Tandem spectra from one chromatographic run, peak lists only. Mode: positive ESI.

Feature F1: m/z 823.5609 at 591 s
277.180  17 | 313.275  28 | 349.200  51 | 497.310  68 | 498.315  19 | 567.280  100 | 568.286  29 | 661.470  14 | 663.499  15

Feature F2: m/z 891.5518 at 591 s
171.073  6 | 219.093  6 | 313.274  15 | 313.319  6 | 349.203  9 | 357.214  7 | 497.317  6 | 509.372  6 | 537.300  8 | 550.282  6 | 567.282  15 | 567.331  6 | 589.917  6 | 728.599  7 | 823.521  100 | 824.525  44 | 825.523  16 | 826.510  7 | 845.488  6 | 846.502  9 | 863.578  6 | 891.540  15

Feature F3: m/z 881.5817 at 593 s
348.264  21 | 349.163  24 | 395.164  20 | 471.107  86 | 472.104  29 | 473.101  39 | 490.398  21 | 494.558  22 | 544.304  20 | 545.307  21 | 711.410  47 | 712.399  24 | 793.444  100 | 794.457  54 | 795.459  36 | 815.506  23 | 816.516  29 | 863.504  22 | 877.555  48 | 878.571  64 | 879.509  60 | 879.577  88

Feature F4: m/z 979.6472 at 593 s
203.145  26 | 286.189  25 | 313.277  32 | 313.314  32 | 343.166  24 | 405.283  28 | 487.420  26 | 491.187  28 | 531.180  28 | 573.403  32 | 588.409  25 | 615.456  36 | 620.496  28 | 649.429  25 | 655.462  28 | 659.363  100 | 723.363  32 | 725.350  39 | 745.574  27 | 759.421  29 | 841.557  36 | 977.729  29

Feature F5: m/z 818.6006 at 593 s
124.943  35 | 138.068  31 | 183.048  31 | 244.132  34 | 277.175  92 | 313.275  84 | 336.242  32 | 417.120  34 | 497.312  84 | 525.187  32 | 567.274  93 | 568.274  39 | 589.445  73 | 590.457  43 | 640.495  38 | 657.496  42 | 659.487  54 | 681.139  32 | 814.590  34 | 815.515  100 | 816.516  96 | 816.989  35

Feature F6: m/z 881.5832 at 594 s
172.122  16 | 311.158  17 | 315.097  21 | 466.531  16 | 471.111  20 | 473.097  17 | 522.596  22 | 545.304  47 | 546.305  27 | 617.328  16 | 623.341  22 | 711.405  57 | 752.450  25 | 782.438  16 | 793.446  85 | 793.513  19 | 794.448  37 | 795.454  32 | 863.511  21 | 877.544  16 | 878.565  18 | 879.580  100

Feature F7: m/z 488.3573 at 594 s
119.090  52 | 188.108  53 | 197.112  49 | 210.120  54 | 226.955  53 | 244.155  60 | 276.156  82 | 290.211  48 | 320.144  48 | 336.251  49 | 418.164  49 | 425.786  58 | 440.344  49 | 454.286  56 | 469.237  52 | 469.361  54 | 477.342  61 | 477.830  57 | 485.381  57 | 485.796  100 | 486.287  90 | 486.351  53

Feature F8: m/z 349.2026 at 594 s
147.998  100 | 153.125  71 | 160.129  75 | 198.203  68 | 277.175  66 | 285.055  64 | 347.160  66 | 347.247  75

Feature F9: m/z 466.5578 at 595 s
113.130  57 | 129.988  48 | 144.976  50 | 166.086  58 | 184.894  48 | 205.120  58 | 253.176  61 | 254.041  64 | 267.229  58 | 277.162  56 | 315.147  50 | 329.687  66 | 337.139  51 | 349.798  52 | 421.246  54 | 432.265  49 | 442.171  51 | 453.553  50 | 457.243  50 | 463.290  83 | 463.424  57 | 464.288  100

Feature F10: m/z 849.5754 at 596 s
145.053  26 | 158.964  29 | 183.134  28 | 301.090  27 | 315.112  27 | 315.193  28 | 358.206  28 | 430.224  29 | 499.351  28 | 523.323  43 | 524.346  30 | 575.280  34 | 623.357  32 | 679.363  48 | 707.440  28 | 761.437  56 | 785.531  26 | 832.511  29 | 845.535  29 | 845.897  27 | 846.540  45 | 847.517  100

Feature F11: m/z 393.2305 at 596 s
149.019  64 | 167.033  67 | 173.013  66 | 173.081  70 | 181.061  100 | 325.051  61 | 350.274  61 | 353.275  52 | 380.679  64 | 391.269  56

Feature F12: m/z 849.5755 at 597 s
184.070  41 | 216.932  17 | 226.954  33 | 277.182  34 | 313.272  34 | 339.287  20 | 349.196  46 | 405.234  17 | 415.175  18 | 426.198  16 | 494.564  17 | 522.616  22 | 523.328  31 | 524.322  24 | 567.281  40 | 568.285  23 | 654.378  16 | 670.472  18 | 714.834  20 | 845.538  25 | 846.536  52 | 847.525  100

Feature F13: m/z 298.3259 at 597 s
86.059  63 | 158.195  62 | 158.964  63 | 180.965  65 | 187.144  65 | 230.882  100 | 241.103  65 | 245.186  73 | 258.282  75 | 261.005  90 | 263.205  70 | 291.766  73 | 296.160  62

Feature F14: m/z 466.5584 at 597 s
177.113  44 | 183.034  43 | 187.029  51 | 214.259  51 | 227.125  43 | 241.045  49 | 242.286  88 | 243.289  51 | 251.031  43 | 265.943  47 | 274.160  42 | 275.162  49 | 381.149  48 | 392.278  47 | 399.200  45 | 421.336  44 | 430.914  44 | 463.275  58 | 463.305  47 | 463.779  100 | 464.285  59 | 464.338  57

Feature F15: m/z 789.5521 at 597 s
147.078  21 | 173.910  22 | 191.139  21 | 211.205  21 | 243.940  21 | 245.947  21 | 281.192  25 | 313.271  37 | 373.185  21 | 386.318  32 | 469.277  100 | 470.281  29 | 481.572  23 | 561.301  52 | 562.307  31 | 612.482  23 | 629.439  22 | 690.438  21 | 726.495  25 | 786.520  29 | 787.453  41 | 787.494  31

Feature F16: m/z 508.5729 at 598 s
129.990  85 | 171.119  80 | 181.024  60 | 220.791  69 | 226.059  68 | 230.142  65 | 232.048  72 | 243.122  65 | 256.288  80 | 269.227  65 | 284.298  100 | 311.011  62 | 327.204  72 | 371.173  77 | 373.144  63 | 420.096  63 | 433.400  68 | 444.044  69 | 487.379  71 | 505.341  75 | 506.343  95 | 506.402  69

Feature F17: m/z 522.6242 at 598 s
134.096  40 | 184.897  45 | 200.961  34 | 227.107  37 | 252.877  49 | 264.259  33 | 270.316  79 | 271.330  38 | 312.291  100 | 330.852  36 | 388.872  37 | 429.268  44 | 433.276  35 | 445.409  34 | 485.374  39 | 503.259  33 | 503.487  36 | 518.341  41 | 519.844  44 | 520.328  54 | 520.506  33 | 520.584  73

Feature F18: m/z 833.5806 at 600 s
109.101  19 | 143.088  26 | 151.152  21 | 184.073  21 | 294.941  19 | 313.276  30 | 314.273  21 | 359.220  52 | 417.319  21 | 497.310  100 | 497.367  21 | 498.314  38 | 577.299  31 | 578.306  44 | 580.342  21 | 614.518  22 | 665.417  19 | 693.386  20 | 702.873  30 | 745.448  31 | 774.580  20 | 831.520  62

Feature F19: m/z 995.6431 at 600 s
189.122  7 | 224.083  7 | 244.153  9 | 270.974  6 | 313.268  7 | 353.193  7 | 491.297  9 | 545.265  7 | 557.308  6 | 605.261  7 | 641.276  7 | 659.361  10 | 688.548  7 | 707.519  7 | 787.409  100 | 787.501  7 | 788.417  55 | 789.415  18 | 790.425  7 | 793.481  7 | 859.563  7 | 978.593  7

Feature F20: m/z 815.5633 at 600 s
137.127  67 | 147.083  62 | 150.134  80 | 183.118  64 | 185.132  87 | 189.087  78 | 212.150  65 | 239.235  64 | 298.924  64 | 312.100  68 | 362.930  64 | 381.348  67 | 430.902  65 | 498.316  67 | 529.234  85 | 551.392  78 | 560.333  64 | 634.517  65 | 687.519  100 | 739.566  93 | 772.494  70 | 813.502  71

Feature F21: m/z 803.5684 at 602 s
151.155  33 | 184.075  46 | 195.190  38 | 201.040  33 | 202.049  43 | 226.953  66 | 313.201  30 | 313.280  31 | 387.238  38 | 423.263  34 | 469.277  46 | 471.218  37 | 483.295  100 | 522.601  35 | 554.358  30 | 625.446  35 | 627.459  37 | 671.379  34 | 734.521  42 | 735.525  51 | 735.567  37 | 799.474  32

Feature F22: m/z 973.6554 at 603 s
201.036  40 | 226.955  77 | 346.742  36 | 363.088  67 | 463.141  43 | 547.230  58 | 555.317  39 | 556.313  36 | 577.211  35 | 659.355  44 | 659.404  39 | 661.300  41 | 675.358  37 | 689.331  46 | 731.375  100 | 759.402  42 | 801.458  65 | 829.420  36 | 835.545  42 | 925.511  42 | 955.592  51 | 956.583  42

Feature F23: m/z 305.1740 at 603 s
120.097  100 | 123.114  74 | 193.988  94 | 244.987  74 | 255.190  83 | 261.886  83 | 276.984  85 | 303.103  77 | 303.133  62

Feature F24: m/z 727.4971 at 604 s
195.017  81 | 229.213  81 | 314.276  70 | 320.867  81 | 349.188  68 | 363.206  94 | 387.179  68 | 391.230  71 | 393.224  94 | 471.365  91 | 507.337  70 | 522.608  73 | 589.266  84 | 625.317  78 | 657.370  87 | 662.560  95 | 685.430  100 | 706.545  71 | 718.441  94 | 723.442  97 | 724.293  76 | 725.529  83

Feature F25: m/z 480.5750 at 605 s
101.108  81 | 150.102  73 | 177.168  100 | 200.972  88 | 203.102  85 | 228.265  83 | 244.943  83 | 267.271  85 | 281.061  98 | 296.910  69 | 341.254  77 | 347.880  71 | 411.727  94 | 413.267  90 | 421.331  98 | 439.284  67 | 441.299  58 | 450.342  79 | 463.321  71 | 477.253  100 | 478.318  69

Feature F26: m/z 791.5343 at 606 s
223.145  15 | 229.149  14 | 281.193  15 | 313.273  100 | 314.283  25 | 317.171  34 | 373.184  21 | 373.242  12 | 467.372  24 | 469.284  29 | 475.326  26 | 497.308  46 | 498.313  18 | 535.249  83 | 535.294  15 | 536.262  31 | 571.444  13 | 590.466  21 | 612.483  15 | 629.435  15 | 629.487  26 | 789.509  58

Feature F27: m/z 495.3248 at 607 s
95.087  44 | 105.068  41 | 158.962  74 | 226.954  100 | 232.130  40 | 243.289  48 | 244.141  41 | 249.118  53 | 255.913  54 | 256.266  45 | 275.797  42 | 301.309  45 | 320.305  50 | 383.208  45 | 392.364  47 | 409.149  65 | 434.134  50 | 454.351  44 | 455.316  43 | 459.254  43 | 480.468  43 | 493.554  46

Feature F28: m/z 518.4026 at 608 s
159.956  9 | 171.007  8 | 173.124  8 | 207.152  13 | 238.070  7 | 249.069  25 | 270.315  9 | 305.130  34 | 306.131  15 | 309.196  11 | 359.680  12 | 361.192  100 | 362.196  21 | 381.290  9 | 417.255  15 | 432.796  10 | 473.317  90 | 474.321  41 | 474.384  11 | 485.795  9 | 499.370  8 | 516.567  8

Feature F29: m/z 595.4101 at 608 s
122.097  94 | 123.093  57 | 124.081  52 | 125.112  50 | 175.148  55 | 184.891  50 | 210.106  48 | 226.953  100 | 272.128  58 | 284.928  49 | 288.232  50 | 290.198  54 | 305.127  49 | 310.240  51 | 313.272  64 | 359.813  50 | 467.374  59 | 519.402  52 | 525.290  53 | 576.481  49 | 593.500  62 | 593.622  57

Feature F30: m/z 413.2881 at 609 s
129.066  26 | 143.090  35 | 172.114  31 | 179.016  30 | 187.054  37 | 199.107  28 | 246.125  33 | 261.130  31 | 301.141  100 | 301.208  31 | 344.157  24 | 352.293  30 | 371.293  28 | 373.149  32 | 410.470  57 | 411.155  25 | 411.302  62 | 411.476  24

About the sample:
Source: Cyanobacteria
MS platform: maXis
Preparation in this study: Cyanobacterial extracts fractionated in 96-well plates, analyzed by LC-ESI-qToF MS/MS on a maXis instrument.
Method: LC-ESI-qToF MS/MS, maXis
Project: Cyanobacteria
